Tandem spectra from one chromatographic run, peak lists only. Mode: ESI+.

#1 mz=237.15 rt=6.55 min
strong (>30%): 209.080 219.137 237.148
medium (5-30%): 119.049 137.059 149.059 163.148 177.163 179.143 181.049 193.085 219.101 219.174
weak (<5%): 109.101 115.075 121.101 137.096 151.111 161.132 177.127 179.106 191.070 201.163

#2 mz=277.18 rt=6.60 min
strong (>30%): 221.081 259.143 277.183
medium (5-30%): 137.079 149.071 155.097 165.074 203.079 217.113 219.135 231.147 249.138
weak (<5%): 109.139 123.074 181.136 193.129 235.143 241.218

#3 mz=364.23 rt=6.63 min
strong (>30%): 140.143 346.248
medium (5-30%): 209.151 224.187 251.197 280.164 292.202 308.195
weak (<5%): 97.064 109.101 123.080 123.117 149.060 225.191 250.203 304.232

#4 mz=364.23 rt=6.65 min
strong (>30%): 346.310
medium (5-30%): 280.228 292.203 304.347 306.345 308.299 318.290 319.244 332.341 347.233
weak (<5%): 99.048 140.112 224.225 262.299

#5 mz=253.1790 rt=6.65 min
strong (>30%): 164.083 217.158 235.169 253.177
medium (5-30%): 95.085 107.085 109.101 111.080 113.059 121.101 123.080 123.116 125.096 133.065 135.080 137.096 149.059 149.132 159.116 175.148 177.127 179.143 189.164 193.158 195.138 207.174 221.117 235.133

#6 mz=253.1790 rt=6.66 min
strong (>30%): 235.181
medium (5-30%): 123.083 177.205 179.155 193.158 195.161 197.105 207.215 217.202 225.228
weak (<5%): 111.135 115.147 137.095 149.099 151.150 165.171 169.201 175.115 189.219 211.189 219.220 221.248 236.239

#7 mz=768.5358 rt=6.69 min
strong (>30%): 376.357 392.349 393.342 751.624
medium (5-30%): 292.362 377.406 467.199 750.412
weak (<5%): 399.194 627.689 647.792 730.173 745.762

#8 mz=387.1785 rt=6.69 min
strong (>30%): 105.064 281.090 331.153
medium (5-30%): 119.058 127.016 233.118 263.153 265.132 369.200
weak (<5%): 97.025 145.106 245.133

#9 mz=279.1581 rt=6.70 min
strong (>30%): 205.046
medium (5-30%): 149.006 261.206

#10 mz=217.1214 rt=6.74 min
strong (>30%): 149.068 173.178 175.203 189.103 199.138
medium (5-30%): 95.097 135.155 147.117 155.078 161.081
weak (<5%): 133.074

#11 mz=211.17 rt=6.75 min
strong (>30%): 165.212 193.168
medium (5-30%): 69.075 83.096 95.112 109.113 111.120 123.114 127.155 137.104 141.100 147.115 151.129 153.128 155.100 169.073 175.143
weak (<5%): 183.179

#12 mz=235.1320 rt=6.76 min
strong (>30%): 113.059 217.122 235.133
medium (5-30%): 95.049 135.080 149.059 151.075 161.096 165.091 167.070 175.111 179.070 179.106 189.127 202.122 217.159
weak (<5%): 123.080 147.080 177.091 177.127 189.090 189.163 193.122

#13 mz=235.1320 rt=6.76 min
strong (>30%): 113.052 167.081 217.111
medium (5-30%): 97.085 135.058 149.056 151.165 165.082 175.129 177.099 179.092 189.127 193.150 207.208
weak (<5%): 161.188 191.210

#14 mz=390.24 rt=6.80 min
strong (>30%): 306.180 390.239

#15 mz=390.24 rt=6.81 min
strong (>30%): 306.174
medium (5-30%): 307.125 362.228 372.240
weak (<5%): 223.070

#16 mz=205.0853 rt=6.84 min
strong (>30%): 149.068 163.058 177.093 187.135
medium (5-30%): 95.074 109.101 121.138 123.149 135.127 137.037 147.142 159.197 161.157
weak (<5%): 107.106 131.152 145.136

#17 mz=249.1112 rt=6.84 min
strong (>30%): 149.059 175.075
medium (5-30%): 99.044 121.028 127.075 135.080 151.075 175.111 179.106 189.090 203.106 203.142 221.117 231.101 231.137 231.174 249.112
weak (<5%): 147.080 149.096 161.096 165.090 179.070 191.106 193.122

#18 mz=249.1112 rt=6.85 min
strong (>30%): 149.059 221.146 231.127
medium (5-30%): 99.054 127.074 135.142 175.098 179.110 189.113 191.153 193.077 203.138
weak (<5%): 161.169 173.167 207.208

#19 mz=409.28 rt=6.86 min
strong (>30%): 292.245 293.199 392.275
medium (5-30%): 309.219 332.261 333.282 335.230 349.265 361.258 391.313
weak (<5%): 277.116 336.301 362.341 364.237

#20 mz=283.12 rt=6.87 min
strong (>30%): 265.131
medium (5-30%): 119.037 237.155 239.186
weak (<5%): 111.060 129.106 147.061 181.121 247.160

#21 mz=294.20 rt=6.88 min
strong (>30%): 221.091 276.226 277.127
medium (5-30%): 209.006 210.128 238.232 258.218
weak (<5%): 236.197 249.140

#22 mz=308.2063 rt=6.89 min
strong (>30%): 221.124 253.151 277.161 291.232
medium (5-30%): 123.060 151.170 193.193 195.152 207.159 208.202 225.111 235.154 239.096 249.154 251.223 263.205 273.286 292.224
weak (<5%): 115.048 137.119 139.138 181.205 183.223 209.246 233.259 245.208 267.133 281.282

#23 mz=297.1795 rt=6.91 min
strong (>30%): 196.114 279.236
medium (5-30%): 102.112 195.195 251.184 253.203 261.291 280.232
weak (<5%): 123.076 175.078 224.205 233.197

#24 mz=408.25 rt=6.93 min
strong (>30%): 260.151 292.201 361.235 408.248
medium (5-30%): 123.116 291.193 308.196 332.232 334.237 337.234 360.227 390.299
weak (<5%): 233.151 293.208 306.182 335.241 336.191 372.228 390.237

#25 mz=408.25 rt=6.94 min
strong (>30%): 292.196
medium (5-30%): 332.277 360.260 361.293 390.283 391.295
weak (<5%): 308.214 334.254

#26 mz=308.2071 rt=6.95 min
strong (>30%): 207.058 224.111 290.229 291.194
medium (5-30%): 225.126 272.171
weak (<5%): 208.116 252.103 276.211

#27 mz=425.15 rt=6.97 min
strong (>30%): 408.285
medium (5-30%): 390.217 407.338
weak (<5%): 351.327 365.267 379.273

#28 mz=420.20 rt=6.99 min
strong (>30%): 402.369 403.217
medium (5-30%): 97.043 99.085 123.111 157.179 283.130 292.226 318.257 336.248 369.259 374.369 375.295 376.354 384.364 385.216 388.213 401.421
weak (<5%): 113.146 144.168 220.242 319.175 357.251 362.371 364.304 392.331 411.953

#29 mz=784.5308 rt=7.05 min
strong (>30%): 408.284 409.316 754.923 767.594
medium (5-30%): 386.940 392.386 393.318 402.194 407.458 410.052 483.443 577.598 599.444 630.611 684.546 686.543 697.435 710.055 724.511 725.539 733.380 738.584 746.059 749.492 752.515 755.523 766.507 775.859

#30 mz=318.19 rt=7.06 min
strong (>30%): 113.066 300.258 301.240
medium (5-30%): 95.118 99.136 107.143 109.141 115.087 125.139 127.133 153.147 157.182 169.105 249.242 255.126 260.297 262.255 273.335 283.089
weak (<5%): 141.160 165.174 183.230 225.193 244.225 251.258 261.216 272.305 286.302

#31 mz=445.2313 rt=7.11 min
strong (>30%): 253.257 377.410 387.209 400.333 427.246 428.348 429.136
medium (5-30%): 123.057 137.155 181.210 197.084 233.198 239.235 255.126 269.305 295.310 296.328 329.175 339.262 353.368 357.330 369.395 371.353 373.402 376.331 385.363 399.175 410.325

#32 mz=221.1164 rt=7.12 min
strong (>30%): 221.117
medium (5-30%): 137.060 149.059 165.054 179.106 193.086 193.122 203.106
weak (<5%): 99.044 121.065 125.059 133.101 135.080 147.117 149.096 151.075 151.111 163.112 165.091 175.076 175.111 177.091 179.070 203.143 203.178

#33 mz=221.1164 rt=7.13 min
strong (>30%): 149.088 165.047 193.131 203.152
medium (5-30%): 99.058 133.131 135.174 151.160 161.100 163.130 175.129 177.101 179.094
weak (<5%): 121.113 147.173

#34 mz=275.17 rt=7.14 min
strong (>30%): 275.173
medium (5-30%): 153.155 219.156 257.160
weak (<5%): 109.137 123.103 135.170 137.162 149.146 168.976 177.180 187.221 189.085 191.215 201.115 205.139 215.137 217.166 218.186 229.219 231.214 233.186 247.255 258.141

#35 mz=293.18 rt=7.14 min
strong (>30%): 209.145 275.185
medium (5-30%): 123.158 149.130 210.135 233.207 235.181 237.104 239.249 247.114 251.272 257.191 276.067
weak (<5%): 109.147 139.051 151.066 155.060 163.090 165.211 167.152 175.159 179.195 181.201 191.213 193.172 195.202 219.196 265.180

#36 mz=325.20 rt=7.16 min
strong (>30%): 307.247
medium (5-30%): 123.062 137.095 203.071 243.221 251.200 267.210 269.237 279.139 289.192 293.155 306.383 308.313
weak (<5%): 109.097 121.104 127.013 139.185 149.108 165.153 179.157 195.216 197.172 223.175 225.199 237.206 261.230 265.231 297.090

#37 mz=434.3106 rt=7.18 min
strong (>30%): 376.225 389.209
medium (5-30%): 112.999 371.344 388.306 416.106 417.269
weak (<5%): 332.408 350.330 391.979

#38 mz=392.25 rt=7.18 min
strong (>30%): 308.196 374.243 392.253

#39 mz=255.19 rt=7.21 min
strong (>30%): 195.114 237.143
medium (5-30%): 113.058 191.161 209.144 219.157 227.124
weak (<5%): 109.097 123.059

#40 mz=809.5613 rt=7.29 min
strong (>30%): 398.261 434.304 749.536 779.860 791.588 792.557 793.592 800.892 809.565
medium (5-30%): 361.167 363.154 409.279 416.223 423.292 433.529 435.152 603.610 624.701 625.623 649.583 679.481 712.713 722.764 723.598 748.434 751.542 775.636 778.910

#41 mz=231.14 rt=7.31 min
strong (>30%): 135.095 175.047 189.127 203.162 213.165
medium (5-30%): 109.105 123.116 147.187 149.078 161.184 173.129 187.120
weak (<5%): 119.133 171.170

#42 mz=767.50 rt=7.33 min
strong (>30%): 392.258
medium (5-30%): 374.261 376.329 391.392 749.568 750.614
weak (<5%): 392.896

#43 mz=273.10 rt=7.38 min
strong (>30%): 213.081
medium (5-30%): 203.146 217.064 231.158 245.164 255.158
weak (<5%): 149.131 215.203 256.267

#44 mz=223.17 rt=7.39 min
strong (>30%): 205.181
medium (5-30%): 123.071 135.157 139.129 147.091 149.156 153.149 163.154 165.153 167.109 177.109 181.202 187.241 191.211 195.049
weak (<5%): 121.101 127.119 137.114 151.099 179.214 206.872

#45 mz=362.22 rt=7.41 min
strong (>30%): 344.252 345.207
medium (5-30%): 95.097 97.089 99.075 101.123 111.084 113.112 115.085 123.062 157.105 181.117 215.149 247.266 248.176 291.288 292.233 295.288 302.260 306.241 326.169 327.184
weak (<5%): 141.042 209.249 260.218 278.293 289.252 320.298

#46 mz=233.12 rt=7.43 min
strong (>30%): 135.100 149.138 163.114 177.150 205.163 215.156
medium (5-30%): 119.147 173.211 175.191 187.138 189.147 191.150
weak (<5%): 123.055 159.138 161.098

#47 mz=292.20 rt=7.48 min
strong (>30%): 209.222 210.118 236.192 274.184 275.218
medium (5-30%): 123.086 124.132 149.152 150.129 163.204 169.164 170.198 179.092 180.181 218.268 219.155 221.153 222.240 232.206 235.122 246.188 256.289 260.138 264.324 273.177
weak (<5%): 113.117 229.205 249.293

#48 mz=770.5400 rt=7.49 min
strong (>30%): 393.328 394.266 395.356 673.715 735.667 740.367 741.194 752.453 753.565 770.547
medium (5-30%): 171.051 227.177 309.198 367.229 379.358 451.335 511.318 570.365 585.591 596.308 608.034 629.744 648.463 651.423 657.419 674.466 738.427 762.737

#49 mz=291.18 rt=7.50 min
strong (>30%): 235.056 273.130
medium (5-30%): 149.056 151.101 163.147 169.128 179.070 209.176 221.245 231.130 233.163 245.149 249.166 263.170 274.193
weak (<5%): 135.023 177.161 189.089 203.128 205.149 217.166 255.124

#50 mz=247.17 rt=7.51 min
strong (>30%): 177.134 191.160 229.198
medium (5-30%): 125.122 135.111 149.111 163.171 173.151 175.149 189.167 201.125 203.164 205.157 219.166
weak (<5%): 147.090 187.129

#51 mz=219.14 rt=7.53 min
strong (>30%): 201.157
medium (5-30%): 107.098 113.069 123.105 135.175 149.082 159.193 161.178 163.195 173.198 175.174 177.089 191.216 192.232
weak (<5%): 97.131 147.139

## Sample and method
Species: Homo sapiens
MS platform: LTQ Orbitrap Velos
Preparation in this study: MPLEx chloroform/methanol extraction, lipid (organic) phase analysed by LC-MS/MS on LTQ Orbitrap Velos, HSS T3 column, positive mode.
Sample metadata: extract: MPLEx chloroform phase (lipids); treatment: icMERS-CoV infection; method: lipidomics, positive mode, HSS T3 column, LTQ Orbitrap Velos; time: 24 h; material: primary human microvascular endothelial cells
Project: Primary human microvascular endothelial cells lipidome response to an icMERS (GNPS)
MassIVE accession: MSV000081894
